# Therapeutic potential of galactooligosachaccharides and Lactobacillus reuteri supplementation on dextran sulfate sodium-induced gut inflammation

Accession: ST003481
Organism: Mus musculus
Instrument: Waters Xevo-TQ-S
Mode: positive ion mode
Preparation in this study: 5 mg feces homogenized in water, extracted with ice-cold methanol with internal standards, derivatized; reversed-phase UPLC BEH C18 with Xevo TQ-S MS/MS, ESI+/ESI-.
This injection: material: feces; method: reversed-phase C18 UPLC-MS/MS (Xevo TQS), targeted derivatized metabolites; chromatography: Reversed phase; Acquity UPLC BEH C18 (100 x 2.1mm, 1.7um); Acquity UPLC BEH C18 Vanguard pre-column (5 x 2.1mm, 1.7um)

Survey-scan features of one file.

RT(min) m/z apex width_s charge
0.55 75.800 5.1e3 2 -
0.64 310.200 1.8e5 3 -
0.75 305.300 1.3e3 2 -
0.79 282.100 1.9e6 2 -
0.84 310.200 5.1e5 3 -
0.86 305.300 3.9e5 2 -
0.89 282.100 2.3e5 4 -
0.99 305.300 6.5e3 1 -
1.04 368.100 3.5e3 1 -
1.08 310.200 1.6e5 10 -
1.09 282.100 8.5e3 1 -
1.12 368.100 5.9e3 1 -
1.16 305.300 1.1e4 1 -
1.17 282.100 5.5e4 1 -
